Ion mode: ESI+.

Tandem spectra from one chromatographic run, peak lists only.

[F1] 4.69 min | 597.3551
143.1007, 7; 147.1202, 10; 151.0389, 7; 159.1222, 12; 177.1215, 8; 180.1066, 7; 190.0904, 7; 214.0503, 10; 227.1269, 8; 245.1579, 8; 247.1424, 7; 251.0779, 10; 267.1583, 9; 311.1375, 10; 335.2599, 18; 336.1938, 8; 351.1681, 11; 351.2161, 14; 353.2278, 8; 363.2082, 10; 369.6591, 8; 537.3036, 8; 577.3084, 8; 577.3416, 8; 593.6016, 8; 594.3384, 27; 595.3499, 100; 597.3552, 80

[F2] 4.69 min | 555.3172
95.0481, 13; 143.1067, 26; 145.1065, 12; 146.9874, 12; 151.1128, 20; 161.1330, 16; 167.1402, 13; 177.0845, 14; 183.1391, 12; 184.0768, 21; 197.0816, 19; 209.1583, 21; 211.0910, 13; 224.1032, 16; 227.1630, 29; 240.1708, 12; 245.1376, 26; 291.1950, 13; 295.2044, 12; 368.1938, 13; 377.2270, 13; 501.3214, 17; 519.3313, 32; 539.3586, 21; 552.2288, 13; 552.3259, 26; 553.3463, 22; 555.3211, 100

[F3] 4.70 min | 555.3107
85.0305, 6; 91.0549, 8; 97.0995, 7; 109.0648, 10; 121.0675, 6; 125.0939, 8; 127.0788, 8; 141.0914, 7; 143.1049, 11; 182.1017, 9; 184.0731, 12; 223.0986, 6; 229.1471, 7; 245.1329, 10; 276.0483, 7; 295.1516, 7; 381.2289, 7; 395.2065, 7; 409.2188, 9; 445.2481, 8; 478.2968, 6; 503.3369, 6; 510.0934, 7; 521.3377, 9; 552.2880, 6; 553.3008, 6; 553.3370, 9; 555.3137, 100

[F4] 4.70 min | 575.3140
111.0786, 41; 124.0521, 29; 143.1026, 33; 153.0907, 52; 155.1079, 31; 227.1196, 42; 241.0770, 29; 263.1617, 39; 265.1745, 32; 279.1757, 36; 319.1881, 38; 361.1997, 31; 363.2194, 29; 387.2041, 32; 401.2139, 45; 403.2048, 32; 437.2591, 76; 459.2476, 31; 461.2557, 31; 462.2612, 32; 519.2867, 34; 521.3186, 34; 537.3384, 34; 539.2844, 40; 557.3107, 51; 573.3042, 100; 573.3328, 75; 573.3658, 61

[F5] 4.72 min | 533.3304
121.0998, 14; 124.9933, 17; 125.0932, 22; 143.1032, 21; 149.0954, 13; 184.0733, 64; 217.1407, 15; 227.1227, 25; 291.1549, 13; 319.1513, 15; 335.1861, 16; 345.2259, 33; 347.2187, 13; 359.2400, 17; 373.2223, 35; 375.1760, 16; 387.2414, 16; 417.2292, 13; 437.2518, 13; 497.3224, 23; 499.3004, 13; 515.3168, 31; 516.3274, 20; 517.3276, 26; 518.3257, 78; 530.3507, 22; 531.2902, 100; 531.3600, 99

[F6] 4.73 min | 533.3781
104.1082, 21; 107.0835, 14; 124.9995, 19; 133.0849, 17; 184.0725, 100; 233.1178, 10; 247.1391, 10; 249.1470, 12; 275.1224, 10; 289.1694, 10; 293.1708, 13; 345.2286, 15; 359.1715, 11; 377.2323, 10; 397.2153, 10; 445.2334, 12; 451.2705, 10; 477.2803, 11; 478.2737, 10; 517.3077, 11; 518.3244, 56; 519.3222, 17; 530.3434, 16; 531.2528, 14; 531.2935, 51; 531.3254, 36; 531.3649, 60; 533.3713, 90

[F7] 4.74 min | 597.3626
89.0571, 11; 124.0803, 11; 127.0087, 10; 133.0876, 12; 184.0695, 10; 203.1401, 9; 209.1560, 14; 225.1103, 10; 227.1294, 10; 249.1820, 11; 284.1606, 10; 293.1691, 11; 307.1573, 10; 313.1826, 11; 319.1746, 9; 361.2338, 11; 407.2456, 10; 409.1810, 11; 409.2149, 13; 426.8408, 10; 435.1750, 14; 437.2390, 12; 502.4055, 9; 537.2792, 9; 579.3480, 17; 594.3314, 34; 595.2003, 10; 595.3423, 100

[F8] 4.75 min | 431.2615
134.0735, 9; 143.1047, 13; 144.0819, 9; 149.0678, 17; 167.1062, 11; 177.1641, 9; 183.1042, 10; 203.0925, 11; 211.1663, 10; 227.1252, 8; 247.1278, 9; 255.0978, 8; 257.1599, 8; 265.1490, 9; 269.1346, 8; 272.1427, 10; 276.1931, 8; 283.1189, 16; 291.1591, 15; 297.1311, 11; 300.1821, 13; 309.2944, 8; 339.7032, 8; 411.2519, 9; 429.1709, 9; 429.2633, 39; 429.3030, 10; 431.2666, 100

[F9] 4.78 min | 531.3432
104.1057, 13; 106.0633, 9; 133.0851, 13; 157.0901, 13; 159.1100, 10; 184.0722, 61; 193.1265, 13; 236.1321, 10; 277.2139, 13; 296.1669, 9; 308.1237, 11; 333.1664, 16; 367.1634, 10; 370.1424, 11; 389.1840, 15; 417.2309, 9; 425.2241, 10; 433.2868, 10; 475.2701, 10; 482.2472, 15; 492.2936, 12; 493.3711, 14; 515.3096, 14; 516.3237, 13; 518.3177, 16; 528.3323, 13; 529.3078, 42; 529.3499, 100

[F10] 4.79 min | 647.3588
83.0857, 43; 89.0605, 59; 133.0869, 42; 143.1255, 33; 152.1203, 35; 171.0793, 30; 171.1031, 47; 189.1123, 40; 190.1162, 41; 209.1157, 38; 221.1407, 43; 227.1288, 95; 241.0886, 35; 332.2536, 30; 351.1871, 41; 383.2077, 54; 429.2649, 35; 439.2321, 32; 475.2745, 32; 564.3093, 33; 593.3134, 33; 609.3196, 65; 610.3167, 40; 611.3154, 45; 644.0081, 46; 644.3944, 53; 645.3065, 41; 645.3890, 100

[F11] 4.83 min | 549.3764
97.0640, 5; 105.0687, 4; 107.0871, 4; 125.0964, 6; 133.0876, 6; 135.1116, 3; 137.0935, 3; 173.1099, 5; 173.1325, 4; 177.1030, 6; 184.0738, 4; 191.1021, 4; 225.1463, 4; 227.1319, 3; 229.1425, 3; 249.1111, 4; 267.1613, 4; 317.1750, 3; 321.2077, 3; 333.1647, 3; 344.1745, 3; 348.2522, 3; 389.1811, 3; 489.3143, 3; 490.3170, 3; 546.3506, 19; 547.3612, 96; 549.3769, 100

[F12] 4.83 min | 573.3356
119.0871, 43; 125.0972, 45; 143.1069, 52; 171.1004, 32; 177.1098, 28; 227.1283, 60; 227.1615, 34; 255.1528, 32; 281.1531, 35; 295.1288, 28; 363.2065, 32; 369.2376, 40; 371.1759, 30; 373.1729, 34; 377.2297, 31; 413.2150, 30; 415.2440, 43; 431.2275, 30; 436.2541, 28; 450.2306, 28; 455.2265, 32; 457.2359, 35; 537.3453, 69; 553.3591, 32; 555.3417, 54; 570.3044, 49; 571.3054, 87; 573.3315, 100

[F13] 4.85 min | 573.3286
133.0846, 43; 143.1060, 66; 151.0725, 61; 153.0843, 45; 190.1177, 43; 196.1002, 45; 208.1027, 41; 227.1299, 35; 227.1610, 44; 231.0572, 42; 293.2007, 42; 335.1824, 70; 347.1877, 38; 369.2276, 54; 374.1956, 34; 401.2242, 43; 477.2669, 45; 519.3296, 46; 532.3251, 51; 539.3284, 60; 552.5970, 50; 555.3270, 100; 557.3003, 42; 557.3711, 39; 570.3258, 40; 571.2869, 53; 571.3292, 68; 571.3650, 40

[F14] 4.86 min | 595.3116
89.0594, 20; 102.0664, 23; 111.0709, 11; 117.0933, 13; 123.0405, 16; 133.0825, 18; 143.1072, 11; 151.0389, 10; 166.0879, 16; 181.1237, 11; 191.1357, 12; 225.0561, 10; 275.1512, 21; 279.1539, 12; 293.1692, 14; 319.8320, 11; 377.1909, 27; 377.2346, 12; 381.2255, 11; 391.2088, 15; 435.2306, 12; 514.2999, 11; 561.3549, 11; 575.3246, 12; 577.4092, 12; 592.3456, 24; 592.4143, 20; 593.3249, 100

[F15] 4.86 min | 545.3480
97.0773, 5; 107.0853, 9; 109.0638, 5; 115.0771, 6; 125.0989, 6; 152.1133, 6; 153.0950, 6; 173.1143, 6; 189.1105, 6; 193.0661, 6; 227.1263, 5; 228.1319, 7; 251.1226, 5; 285.1593, 6; 293.2019, 5; 345.2089, 6; 375.2423, 5; 403.2332, 5; 429.2503, 5; 429.2691, 5; 431.2772, 10; 455.3633, 6; 509.3092, 5; 529.3391, 8; 542.3082, 9; 542.4141, 7; 543.3297, 35; 545.3439, 100

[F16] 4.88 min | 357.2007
87.0916, 46; 93.0705, 36; 97.0274, 39; 107.0778, 39; 111.0905, 50; 111.1138, 54; 125.0566, 38; 131.0854, 32; 139.0781, 31; 145.1045, 59; 148.1211, 43; 165.0865, 34; 205.1232, 35; 206.0672, 39; 216.0878, 49; 235.1563, 32; 257.2022, 46; 267.1458, 41; 271.1580, 39; 293.1510, 30; 312.1778, 34; 315.0851, 74; 323.2235, 73; 340.2692, 35; 354.2652, 34; 355.1761, 41; 355.2354, 100; 355.2836, 70

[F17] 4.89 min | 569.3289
85.0620, 5; 89.0586, 7; 113.0564, 6; 119.0487, 5; 125.0973, 6; 133.0834, 11; 137.0930, 7; 143.1070, 5; 146.0979, 6; 155.1035, 8; 183.0947, 5; 184.0797, 5; 191.1262, 6; 193.1222, 8; 195.1082, 5; 211.0968, 6; 271.1362, 5; 275.1982, 6; 285.1127, 6; 293.2032, 6; 329.1698, 5; 409.2218, 12; 549.3450, 5; 551.3550, 9; 566.3754, 9; 567.2889, 9; 567.3600, 26; 569.3260, 100

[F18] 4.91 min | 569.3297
99.0792, 5; 109.0652, 6; 125.0987, 5; 133.0901, 4; 143.1042, 4; 165.1266, 5; 173.1186, 4; 189.1111, 11; 193.1214, 4; 195.1269, 4; 201.1271, 6; 210.1062, 4; 227.1296, 4; 245.1350, 4; 273.0099, 4; 298.6746, 4; 315.0502, 4; 337.2100, 5; 381.2202, 8; 395.1958, 5; 409.2243, 7; 495.2909, 5; 553.3367, 5; 566.3773, 12; 567.2831, 11; 567.3258, 7; 567.3545, 9; 569.3274, 100

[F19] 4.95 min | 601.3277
89.0597, 33; 124.0816, 14; 125.0941, 24; 153.0998, 22; 161.0968, 18; 163.1151, 13; 167.0536, 13; 171.0997, 25; 208.1411, 12; 219.1003, 14; 227.1273, 41; 229.1235, 15; 247.1368, 14; 249.1488, 17; 397.2210, 26; 398.2210, 26; 413.2151, 59; 415.2270, 13; 443.2485, 18; 472.2662, 13; 545.3171, 14; 561.2891, 13; 583.3114, 100; 584.3342, 14; 585.3337, 21; 594.7615, 15; 598.3372, 43; 599.3455, 49

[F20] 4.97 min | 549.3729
109.0652, 4; 135.1166, 4; 149.0950, 3; 163.1085, 3; 171.1396, 4; 174.1251, 3; 224.1487, 3; 232.1149, 3; 263.1207, 4; 285.1704, 6; 291.1871, 3; 305.1958, 3; 361.2268, 5; 387.2360, 3; 393.2169, 3; 447.2408, 4; 489.3201, 9; 515.3234, 3; 528.3642, 3; 530.3435, 4; 531.3414, 3; 531.3685, 4; 534.3539, 3; 546.2971, 4; 546.3508, 11; 547.2837, 9; 547.3614, 92; 549.3748, 100

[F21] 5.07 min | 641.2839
102.0659, 9; 115.0781, 9; 125.0941, 8; 133.0868, 9; 171.1023, 22; 177.0996, 7; 213.1140, 12; 227.0637, 10; 227.1267, 10; 230.1297, 7; 232.1298, 10; 235.1538, 7; 245.0665, 16; 301.0914, 12; 375.2522, 7; 394.2198, 9; 401.2289, 14; 415.1614, 7; 453.1807, 19; 453.2359, 9; 471.1874, 12; 621.3348, 8; 625.3317, 7; 638.3225, 15; 638.4088, 18; 639.3324, 33; 639.3746, 20; 641.2870, 100

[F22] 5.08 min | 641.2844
99.0467, 10; 123.0795, 12; 125.0942, 16; 155.1076, 13; 171.0996, 12; 173.1195, 10; 177.1130, 16; 197.1192, 11; 227.0605, 17; 227.1280, 50; 245.0659, 15; 263.0834, 23; 264.0814, 15; 285.1594, 13; 295.2172, 15; 327.1857, 11; 331.1878, 14; 333.1701, 11; 336.2230, 15; 453.1866, 19; 470.2486, 11; 471.2040, 13; 625.3134, 14; 638.3575, 20; 638.4058, 20; 639.3312, 38; 639.3824, 36; 641.2809, 100

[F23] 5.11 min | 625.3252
243.9406, 3; 245.9353, 4; 246.9220, 3; 247.9304, 4; 248.9137, 2; 269.9368, 2; 274.9316, 3; 287.9460, 4; 289.9463, 3; 311.9460, 2; 331.9514, 3; 393.9714, 4; 413.9810, 3; 455.9858, 2; 475.9970, 4; 477.9893, 3; 540.0068, 10; 558.0147, 3; 622.0284, 100; 623.0323, 23; 625.3217, 8

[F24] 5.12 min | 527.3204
83.0843, 33; 89.0582, 32; 95.0842, 52; 107.0845, 33; 127.0766, 54; 134.1048, 54; 143.1057, 52; 146.1091, 49; 147.1220, 37; 155.0034, 33; 155.1058, 54; 159.1100, 31; 175.1490, 46; 227.1273, 32; 294.1860, 31; 317.1019, 35; 317.2516, 31; 455.3094, 40; 471.3468, 39; 473.3657, 49; 489.3538, 67; 489.3876, 44; 491.3575, 44; 507.3747, 84; 509.3134, 90; 524.3218, 37; 525.3102, 67; 527.3259, 100

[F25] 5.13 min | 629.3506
89.0620, 31; 97.0631, 32; 117.0851, 24; 121.0626, 25; 121.1005, 21; 123.0789, 22; 133.0843, 35; 145.0946, 25; 195.1089, 21; 227.1295, 56; 227.1662, 36; 228.1288, 21; 250.1675, 21; 316.2804, 23; 369.2252, 83; 375.2185, 22; 382.1828, 24; 387.2303, 22; 399.2554, 40; 441.2481, 24; 469.2456, 47; 606.2540, 24; 611.3464, 55; 612.3502, 29; 625.3478, 34; 626.3248, 50; 627.3238, 76; 627.3616, 100

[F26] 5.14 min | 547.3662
99.0427, 5; 129.0946, 4; 163.1103, 4; 168.1082, 4; 177.0980, 3; 189.1165, 3; 283.1737, 4; 303.1848, 3; 307.1629, 4; 308.1628, 4; 311.1613, 4; 335.1731, 5; 336.2138, 5; 345.2112, 4; 347.2209, 4; 363.2113, 7; 373.2236, 6; 407.2100, 4; 429.2603, 9; 430.2710, 4; 431.2728, 9; 445.2882, 4; 447.2655, 5; 486.2541, 4; 487.3004, 6; 489.3277, 12; 544.3384, 10; 545.3488, 100

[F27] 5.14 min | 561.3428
89.0574, 6; 125.0977, 5; 133.1056, 6; 141.0922, 5; 143.1102, 5; 146.0430, 5; 149.0973, 5; 206.1241, 7; 219.0634, 5; 235.1236, 5; 265.1361, 7; 287.1597, 5; 317.1727, 5; 340.2241, 5; 361.2339, 7; 363.2109, 9; 380.2381, 6; 387.2093, 5; 401.2389, 5; 404.2220, 7; 419.2433, 9; 443.2521, 6; 445.2537, 9; 447.2721, 16; 501.2903, 6; 505.3302, 5; 559.3268, 34; 561.3391, 100

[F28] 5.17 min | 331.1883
86.0949, 8; 109.1048, 11; 113.1335, 9; 123.1148, 9; 127.0365, 9; 133.0057, 11; 133.0341, 8; 143.0034, 11; 155.1057, 8; 186.1376, 8; 191.1435, 8; 205.1245, 9; 211.1341, 10; 213.1114, 9; 217.1167, 8; 219.2100, 9; 224.1646, 8; 236.2429, 10; 240.1852, 8; 245.1522, 9; 255.0783, 8; 271.1907, 13; 272.2567, 11; 277.2375, 10; 301.0940, 12; 311.2538, 18; 314.0777, 10; 331.1902, 100

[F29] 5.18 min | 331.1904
81.0825, 6; 83.0674, 9; 97.0618, 7; 109.1001, 7; 119.0828, 8; 125.0990, 6; 139.1103, 7; 143.0000, 12; 149.0946, 11; 151.0749, 6; 163.1518, 8; 171.1217, 11; 173.1125, 10; 183.0508, 6; 195.1281, 10; 205.1121, 11; 209.1344, 9; 232.2165, 7; 265.1879, 9; 268.1749, 6; 275.1933, 7; 295.2189, 10; 296.6767, 8; 301.1363, 6; 328.6858, 14; 329.1971, 13; 329.2272, 9; 331.1878, 100

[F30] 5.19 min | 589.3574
83.0492, 14; 89.0587, 27; 119.0864, 13; 124.0818, 14; 125.0968, 36; 126.0976, 13; 143.1072, 15; 149.0985, 15; 227.1253, 27; 241.1332, 22; 247.1315, 13; 277.1668, 14; 309.2047, 15; 331.1557, 14; 387.2294, 13; 388.2376, 17; 401.2552, 13; 402.2523, 13; 423.2353, 14; 535.2866, 16; 553.3326, 34; 571.3481, 18; 586.3462, 32; 587.0801, 15; 587.2972, 29; 587.3534, 43; 587.4028, 66; 589.3644, 100
